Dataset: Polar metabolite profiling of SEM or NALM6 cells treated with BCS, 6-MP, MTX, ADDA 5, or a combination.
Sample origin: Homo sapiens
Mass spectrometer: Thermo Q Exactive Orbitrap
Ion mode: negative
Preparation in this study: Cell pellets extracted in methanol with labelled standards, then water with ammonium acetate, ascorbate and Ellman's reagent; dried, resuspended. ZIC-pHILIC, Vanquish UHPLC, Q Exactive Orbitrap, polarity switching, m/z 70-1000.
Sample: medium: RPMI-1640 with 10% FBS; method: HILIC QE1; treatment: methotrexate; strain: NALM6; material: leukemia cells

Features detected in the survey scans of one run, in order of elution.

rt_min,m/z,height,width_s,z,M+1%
7.95,363.094,3.9e5,5,-,-
7.98,127.051,5.4e6,8,-,-
7.98,217.047,5.0e6,11,-,-
7.98,99.009,4.0e6,15,-,-
7.98,138.020,4.0e6,35,-,-
7.98,112.988,2.4e6,6,-,-
7.98,126.003,1.9e6,11,-,-
7.98,138.986,1.3e6,19,-,-
7.98,152.989,1.1e6,21,-,-
7.98,121.041,9.7e5,16,-,-
7.98,102.020,7.3e5,13,-,-
7.98,144.030,5.2e5,16,-,-
8.00,374.042,3.2e6,3,-,-
8.00,71.014,1.9e6,16,-,-
8.00,126.020,1.5e6,19,-,-
8.00,393.049,1.4e6,8,1,19
8.00,322.022,1.4e6,3,1,14
8.00,258.986,9.9e5,3,-,-
8.00,449.075,8.8e5,4,1,15
8.00,323.062,7.4e5,8,-,-
8.00,231.062,6.4e5,3,-,-
8.00,389.034,6.4e5,3,-,-
8.00,259.978,6.2e5,4,-,-
8.00,301.044,5.5e5,9,-,-
8.00,390.050,5.1e5,4,-,-
8.00,274.057,4.4e5,4,-,-
8.00,116.035,4.2e5,13,-,-
8.00,405.069,4.1e5,4,-,-
8.00,392.053,4.1e5,4,-,-
8.06,358.047,5.3e6,5,-,-
8.06,563.949,4.6e6,3,-,-
8.06,257.982,4.5e6,5,-,-
8.06,119.035,4.2e6,11,-,-
8.06,213.982,3.8e6,26,-,-
8.06,245.031,3.3e6,4,-,-
8.06,169.992,3.2e6,26,-,-
8.06,85.030,2.4e6,10,-,-
8.06,331.072,2.3e6,6,-,-
8.06,117.019,2.1e6,21,-,-
8.06,322.022,2.1e6,6,-,-
8.06,406.009,1.8e6,9,-,-
8.06,247.046,1.8e6,6,-,-
8.06,435.079,1.6e6,4,-,-
8.06,456.025,1.5e6,6,-,-
8.06,335.017,1.4e6,4,-,-
8.06,189.004,1.4e6,8,-,-
8.06,389.013,1.2e6,7,1,29
8.06,234.992,1.1e6,5,-,-
8.06,349.042,1.1e6,8,-,-
8.06,266.089,1.1e6,12,-,-
8.06,339.057,9.9e5,6,-,-
8.06,291.072,9.4e5,4,-,-
8.06,308.982,9.2e5,5,-,-
8.06,271.004,8.9e5,8,-,-
8.06,364.991,8.9e5,5,-,-
8.06,305.052,8.8e5,5,-,-
8.06,91.727,7.6e5,6,-,-
8.06,393.080,7.5e5,4,-,-
8.06,276.987,7.4e5,5,-,-
8.06,229.959,6.6e5,6,-,-
8.06,377.043,6.1e5,5,-,-
8.06,361.023,6.1e5,8,-,-
8.06,303.036,6.1e5,5,-,-
8.06,337.996,5.3e5,5,-,-
8.06,283.988,4.7e5,5,-,-
8.06,375.056,4.5e5,6,-,-
8.06,387.039,4.5e5,10,-,-
8.08,99.009,7.1e6,13,-,-
8.08,306.986,6.8e6,6,-,-
8.08,112.988,5.7e6,8,-,-
8.08,111.009,4.8e6,19,-,-
8.08,353.993,2.3e6,4,-,-
8.08,253.002,2.2e6,6,-,-
8.08,106.996,2.0e6,6,-,-
8.08,303.466,1.9e6,9,-,-
8.08,141.019,1.5e6,13,-,-
8.08,229.977,1.4e6,6,-,-
8.08,379.052,1.3e6,5,-,-
8.08,125.011,1.2e6,11,-,-
8.08,321.047,1.1e6,5,1,32
8.08,155.993,1.0e6,19,-,-
8.08,73.030,8.9e5,6,-,-
8.08,350.049,8.9e5,4,-,-
8.08,235.046,8.6e5,5,-,-
8.08,249.026,7.7e5,5,-,-
8.08,364.053,7.1e5,6,-,-
8.08,249.062,7.1e5,6,-,-
8.08,386.066,6.8e5,5,-,-
8.08,263.003,5.9e5,5,-,-
8.08,233.066,5.6e5,5,-,-
8.08,281.470,5.4e5,5,-,-
8.08,272.089,5.2e5,5,-,-
8.10,365.037,1.1e6,12,1,12
8.16,72.993,5.1e6,10,-,-
8.16,83.014,4.5e6,10,-,-
8.16,131.035,4.3e6,10,-,-
8.16,75.009,3.1e6,14,-,-
8.16,260.993,2.9e6,4,-,-
8.22,128.035,6.5e6,6,-,-
8.22,306.986,6.0e6,9,-,-
8.22,257.982,5.6e6,4,1,16
8.22,213.982,5.1e6,6,-,-
8.22,175.088,3.7e6,5,-,-
8.22,154.999,3.3e6,6,-,-
8.22,175.037,3.0e6,6,-,-
8.22,169.992,2.6e6,6,-,-
8.22,175.047,1.9e6,5,-,-
8.22,175.006,1.9e6,5,-,-
8.22,106.996,1.6e6,5,-,-
8.22,406.009,1.5e6,4,-,-
8.22,375.003,1.5e6,6,1,12
8.22,89.025,1.3e6,8,-,-
8.22,163.025,1.2e6,5,-,-
8.22,365.036,9.8e5,6,-,-
8.22,229.976,8.8e5,4,-,-
8.22,265.057,6.7e5,4,-,-
8.22,233.031,6.3e5,5,-,-
8.22,364.991,6.0e5,6,-,-
8.22,263.002,6.0e5,4,-,-
8.22,249.062,5.5e5,5,-,-
8.22,276.988,5.4e5,4,-,-
8.22,303.967,4.7e5,4,-,-
8.22,230.067,4.3e5,5,-,-
8.22,235.046,4.2e5,5,-,-
8.22,226.996,3.9e5,5,-,-
8.24,393.049,1.2e6,6,-,-
8.24,261.073,4.9e6,5,1,12
8.24,253.002,1.8e6,6,-,-
8.24,570.998,1.6e6,16,1,20
8.24,409.100,1.4e6,5,-,-
8.24,366.971,1.2e6,5,-,-
8.24,234.992,1.1e6,6,-,-
8.24,432.061,1.1e6,11,-,-
8.24,393.014,1.0e6,6,-,-
8.24,349.042,9.9e5,6,1,36
8.24,231.062,8.5e5,6,-,-
8.24,255.233,8.3e5,5,-,-
8.24,333.047,5.5e5,5,-,-
8.24,375.014,4.7e5,5,-,-
8.24,350.976,4.5e5,5,-,-
8.24,347.026,4.4e5,6,-,-
8.24,392.064,4.3e5,5,-,-
8.24,347.042,4.2e5,5,-,-
8.24,348.058,4.0e5,6,-,-
8.27,91.728,5.4e5,6,-,-
8.32,373.039,7.0e6,3,-,-
8.32,154.999,4.9e6,6,-,-
8.32,327.047,2.7e6,4,1,13
8.32,255.063,1.1e6,5,1,6
8.32,234.992,9.6e5,5,-,-
8.32,254.992,8.2e5,5,-,-
8.32,337.090,8.1e5,5,1,9
8.32,229.976,4.6e5,5,-,-
8.38,260.993,1.4e6,5,-,-
8.48,249.062,6.7e6,4,1,9
8.48,385.063,6.7e6,4,1,14
8.48,309.019,4.9e6,5,-,-
8.48,305.052,4.7e6,5,1,15
8.48,321.047,4.4e6,4,1,13
8.48,247.046,4.0e6,5,1,12
8.48,374.042,3.6e6,4,-,-
8.48,550.119,3.3e6,5,1,20
8.48,406.009,3.3e6,5,1,9
8.48,229.977,3.1e6,5,1,10
8.48,323.063,2.9e6,5,1,17
8.48,244.059,2.7e6,5,-,-
8.48,396.999,2.6e6,5,-,-
8.48,573.031,2.4e6,6,1,25
8.48,358.091,2.4e6,4,1,7
8.48,393.049,2.3e6,5,-,-
8.48,331.072,2.2e6,5,-,-
8.48,344.061,1.9e6,5,-,-
8.48,320.063,1.7e6,5,-,-
8.48,390.082,1.6e6,5,1,31
8.48,208.986,1.5e6,6,-,-
8.48,409.099,1.4e6,5,1,15
8.48,292.068,1.3e6,4,-,-
8.48,335.017,1.3e6,5,1,22
8.48,366.068,1.2e6,5,-,-
8.48,365.036,1.2e6,4,1,14
8.48,570.998,1.1e6,4,1,37
8.48,339.058,1.1e6,4,1,4
8.48,255.063,1.1e6,4,-,-
8.48,457.057,1.1e6,4,1,18
8.48,329.113,1.0e6,4,1,3
8.48,374.086,1.0e6,4,-,-
8.48,253.002,9.2e5,5,-,-
8.48,303.466,9.1e5,4,-,-
8.48,349.042,8.9e5,5,-,-
8.48,389.034,8.8e5,4,-,-
8.48,245.031,8.1e5,5,-,-
8.48,505.145,7.5e5,5,-,-
8.48,234.992,7.4e5,5,-,-
8.48,363.038,7.4e5,4,-,-
8.48,405.068,7.4e5,4,-,-
8.48,338.073,7.4e5,4,-,-
8.48,319.079,7.4e5,4,-,-
8.48,262.018,7.3e5,5,-,-
8.48,392.053,7.1e5,4,-,-
8.48,295.068,7.1e5,4,-,-
